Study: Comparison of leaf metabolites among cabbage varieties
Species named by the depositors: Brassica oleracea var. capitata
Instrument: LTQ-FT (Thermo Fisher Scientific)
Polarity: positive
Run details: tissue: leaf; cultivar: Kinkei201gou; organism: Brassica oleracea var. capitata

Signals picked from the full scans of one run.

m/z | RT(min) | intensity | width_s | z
457.127 | 18.90 | 1.2e5 | 9 | 1
236.184 | 18.90 | 6.3e4 | 34 | -
387.128 | 18.94 | 1.6e5 | 12 | 1
369.118 | 18.94 | 1.5e5 | 12 | -
613.126 | 19.00 | 1.2e5 | 9 | -
487.192 | 19.00 | 1.1e5 | 10 | 1
470.165 | 19.00 | 1.1e5 | 10 | -
235.180 | 19.08 | 2.9e5 | 87 | -
332.171 | 19.11 | 1.3e5 | 8 | -
663.213 | 19.17 | 1.8e5 | 9 | 1
904.308 | 19.17 | 1.1e5 | 9 | -
404.155 | 19.32 | 3.6e5 | 11 | 1
556.105 | 19.35 | 5.9e5 | 9 | 1
790.276 | 19.35 | 1.3e5 | 9 | 1
225.076 | 19.35 | 8.5e4 | 7 | -
538.192 | 19.35 | 6.3e4 | 7 | -
387.201 | 19.44 | 4.3e5 | 9 | 1
387.197 | 19.44 | 7.3e4 | 9 | -
404.228 | 19.44 | 6.7e4 | 7 | -
235.180 | 19.49 | 2.9e5 | 21 | 1
369.111 | 19.59 | 2.7e5 | 10 | 1
235.180 | 19.62 | 2.9e5 | 22 | -
377.041 | 19.62 | 8.1e4 | 436 | -
235.180 | 19.99 | 3.0e5 | 16 | -
235.180 | 20.25 | 3.1e5 | 17 | -
772.266 | 20.44 | 1.2e5 | 11 | 1
251.085 | 20.51 | 1.9e5 | 11 | -
380.032 | 20.54 | 1.4e5 | 105 | -
235.180 | 20.59 | 3.2e5 | 17 | 1
611.160 | 20.73 | 7.1e4 | 9 | -
418.023 | 20.76 | 1.1e5 | 7 | -
379.038 | 20.97 | 6.5e4 | 142 | -
437.149 | 21.00 | 8.2e5 | 9 | 1
308.113 | 21.00 | 1.2e5 | 9 | 1
437.144 | 21.00 | 1.1e5 | 8 | -
869.271 | 21.10 | 1.3e5 | 7 | 1
236.184 | 21.68 | 7.9e4 | 107 | -
517.155 | 21.76 | 8.7e4 | 9 | -
758.250 | 21.76 | 7.0e4 | 6 | -
235.180 | 21.79 | 3.3e5 | 82 | -
540.612 | 21.99 | 6.2e4 | 107 | -
496.131 | 22.72 | 8.5e5 | 9 | 1
469.121 | 22.72 | 1.6e5 | 8 | 1
378.035 | 22.77 | 4.5e5 | 343 | 1
324.127 | 22.89 | 2.1e5 | 6 | 1
323.123 | 22.92 | 1.1e6 | 11 | 1
628.213 | 22.92 | 7.7e5 | 10 | 1
323.121 | 22.92 | 2.1e5 | 14 | -
323.117 | 22.92 | 1.6e5 | 14 | 1
394.113 | 22.92 | 6.7e4 | 6 | -
306.097 | 22.94 | 1.2e6 | 11 | 1
611.187 | 22.94 | 5.5e5 | 10 | 1
306.094 | 22.94 | 1.8e5 | 14 | 1
914.371 | 22.94 | 1.7e5 | 17 | 1
306.100 | 22.97 | 9.9e4 | 17 | -
236.184 | 23.00 | 7.3e4 | 84 | -
378.035 | 23.03 | 4.3e5 | 21 | 1
320.113 | 23.03 | 1.3e5 | 16 | -
355.150 | 23.10 | 6.8e4 | 13 | -
494.116 | 23.12 | 1.8e5 | 10 | 1
531.170 | 23.29 | 2.2e6 | 10 | 1
772.266 | 23.29 | 7.4e5 | 12 | 1
1061.335 | 23.29 | 1.4e5 | 10 | -
772.227 | 23.29 | 1.1e5 | 12 | 1
1285.403 | 23.29 | 9.7e4 | 8 | 1
391.045 | 23.29 | 7.6e4 | 10 | -
235.180 | 23.32 | 3.6e5 | 102 | -
353.134 | 23.35 | 1.6e5 | 9 | 1
336.108 | 23.38 | 1.3e5 | 9 | 1
380.032 | 23.59 | 1.4e5 | 39 | -
475.181 | 23.59 | 9.0e4 | 7 | -
501.160 | 23.62 | 7.1e5 | 9 | 1
742.255 | 23.62 | 5.3e5 | 9 | 1
742.220 | 23.62 | 7.1e4 | 9 | 1
723.213 | 23.71 | 7.8e4 | 11 | -
236.184 | 23.71 | 6.8e4 | 12 | -
380.032 | 23.80 | 1.3e5 | 13 | -
235.180 | 23.93 | 3.5e5 | 72 | -
380.032 | 23.93 | 1.5e5 | 110 | -
531.170 | 24.05 | 1.8e5 | 10 | 1
772.266 | 24.09 | 1.2e5 | 10 | 1
457.206 | 24.24 | 1.3e5 | 11 | 1
236.184 | 24.35 | 7.6e4 | 30 | -
501.093 | 24.50 | 2.5e5 | 10 | 1
457.290 | 24.53 | 1.3e5 | 11 | 1
608.136 | 24.90 | 7.6e4 | 11 | 1
235.180 | 25.16 | 3.4e5 | 24 | 1
737.228 | 25.19 | 1.7e6 | 10 | 1
737.194 | 25.19 | 2.4e5 | 10 | 1
978.323 | 25.22 | 3.3e5 | 10 | 1
236.184 | 25.25 | 6.5e4 | 8 | -
707.218 | 25.54 | 9.6e5 | 11 | 1
948.314 | 25.54 | 3.7e5 | 11 | 1
707.186 | 25.54 | 1.3e5 | 11 | 1
948.257 | 25.54 | 6.6e4 | 11 | 1
235.180 | 25.62 | 3.6e5 | 49 | -
459.306 | 25.66 | 9.0e4 | 8 | -
737.228 | 25.72 | 2.1e5 | 18 | 1
236.184 | 25.72 | 8.4e4 | 64 | -
978.323 | 25.72 | 6.5e4 | 16 | 1
540.946 | 25.72 | 6.4e4 | 40 | -
707.218 | 25.91 | 1.8e5 | 17 | 1
533.065 | 25.98 | 1.1e5 | 9 | -
236.184 | 26.33 | 7.1e4 | 11 | -
235.181 | 26.52 | 3.5e5 | 9 | -
469.353 | 26.55 | 6.5e4 | 148 | -
737.228 | 26.71 | 2.0e5 | 9 | 1
235.181 | 26.78 | 3.4e5 | 9 | 1
235.180 | 26.90 | 3.9e5 | 50 | -
707.217 | 26.93 | 6.7e4 | 11 | 1
540.612 | 27.12 | 7.8e4 | 99 | -
380.032 | 27.32 | 1.6e5 | 121 | -
540.612 | 27.39 | 9.0e4 | 259 | -
737.228 | 27.42 | 9.7e4 | 11 | 1
235.180 | 27.54 | 3.9e5 | 37 | 1
235.180 | 27.77 | 3.6e5 | 40 | 1
235.181 | 28.06 | 3.6e5 | 8 | -
380.032 | 28.25 | 1.5e5 | 36 | 1
380.032 | 28.58 | 1.6e5 | 43 | -
810.415 | 28.92 | 2.4e5 | 1581 | 2
609.256 | 28.92 | 8.1e4 | 1029 | -
236.184 | 29.47 | 8.6e4 | 61 | -
235.180 | 29.73 | 3.8e5 | 51 | -
380.032 | 30.00 | 1.6e5 | 62 | -
236.184 | 30.03 | 8.4e4 | 45 | -
236.184 | 30.29 | 8.4e4 | 26 | -
380.032 | 30.44 | 1.7e5 | 31 | -
379.038 | 30.44 | 8.2e4 | 542 | -
236.184 | 30.66 | 8.0e4 | 17 | -
236.184 | 30.77 | 6.4e4 | 11 | -
235.180 | 30.99 | 4.0e5 | 63 | 1
380.032 | 31.06 | 1.6e5 | 42 | 1
609.280 | 31.35 | 7.0e5 | 1591 | -
235.180 | 31.35 | 4.0e5 | 10 | -
236.184 | 31.48 | 8.9e4 | 45 | -
235.180 | 31.58 | 4.0e5 | 41 | -
235.180 | 32.13 | 3.9e5 | 26 | -
380.032 | 32.13 | 1.7e5 | 178 | 1
236.184 | 32.40 | 7.9e4 | 12 | -
469.353 | 32.47 | 7.3e4 | 185 | -
811.418 | 32.50 | 9.9e4 | 1292 | -
235.180 | 32.74 | 3.8e5 | 25 | 1
236.184 | 32.77 | 9.0e4 | 82 | -
235.180 | 33.18 | 3.9e5 | 18 | -
235.180 | 33.32 | 4.1e5 | 26 | -
316.284 | 33.42 | 6.3e4 | 8 | -
1119.725 | 33.48 | 1.5e5 | 719 | -
726.359 | 33.48 | 1.3e5 | 241 | -
236.184 | 33.62 | 9.0e4 | 30 | -
380.033 | 33.69 | 1.4e5 | 16 | -
540.946 | 33.69 | 6.6e4 | 461 | -
235.180 | 33.81 | 3.8e5 | 13 | -
316.284 | 33.81 | 2.4e5 | 9 | -
236.184 | 34.01 | 9.0e4 | 25 | -
379.038 | 34.14 | 7.9e4 | 149 | -
235.180 | 34.17 | 4.1e5 | 20 | -
235.180 | 34.31 | 4.1e5 | 8 | -
610.283 | 34.31 | 1.9e5 | 1835 | -
235.180 | 34.54 | 4.1e5 | 22 | -
235.180 | 34.95 | 4.4e5 | 23 | 1
380.032 | 34.95 | 1.8e5 | 56 | 1
318.300 | 35.07 | 2.5e5 | 9 | 1
235.180 | 35.37 | 4.3e5 | 28 | 1
235.180 | 35.73 | 4.3e5 | 12 | 1
235.176 | 35.73 | 6.5e4 | 10 | -
378.035 | 35.80 | 6.0e5 | 791 | -
380.032 | 35.80 | 1.9e5 | 59 | -
377.041 | 35.80 | 1.1e5 | 921 | -
677.374 | 35.94 | 2.8e5 | 10 | 1
694.401 | 35.94 | 1.8e5 | 10 | 1
379.038 | 35.94 | 8.9e4 | 129 | 1
236.184 | 36.14 | 9.7e4 | 22 | -
469.353 | 36.31 | 6.7e4 | 39 | -
235.180 | 36.38 | 4.3e5 | 24 | 1
387.178 | 36.38 | 7.9e4 | 13 | -
404.206 | 36.47 | 3.2e5 | 9 | 1
387.180 | 36.47 | 2.5e5 | 8 | 1
266.232 | 36.47 | 1.9e5 | 21 | 1
790.380 | 36.47 | 1.3e5 | 9 | 1
762.211 | 36.47 | 9.3e4 | 14 | 1
995.453 | 36.47 | 6.7e4 | 14 | 1
380.032 | 36.49 | 1.8e5 | 27 | -
504.259 | 36.49 | 9.0e4 | 15 | 1
253.081 | 36.54 | 2.4e5 | 6 | -
639.259 | 36.54 | 9.1e4 | 10 | 1
504.316 | 36.57 | 7.0e4 | 10 | -
253.078 | 36.63 | 8.0e4 | 10 | -
253.086 | 36.68 | 7.1e6 | 13 | 1
505.164 | 36.68 | 1.6e6 | 10 | 1
253.081 | 36.68 | 1.2e6 | 13 | 1
254.085 | 36.68 | 1.7e5 | 13 | 1
294.112 | 36.68 | 8.5e4 | 7 | -
253.084 | 36.71 | 1.9e6 | 16 | 1
726.359 | 36.73 | 1.6e5 | 229 | 1
235.180 | 36.82 | 4.1e5 | 12 | -
518.324 | 36.93 | 1.9e5 | 10 | 1
469.353 | 37.05 | 7.4e4 | 47 | -
235.180 | 37.08 | 4.6e5 | 16 | 1
378.035 | 37.17 | 5.9e5 | 59 | -
476.277 | 37.21 | 1.1e5 | 9 | 1
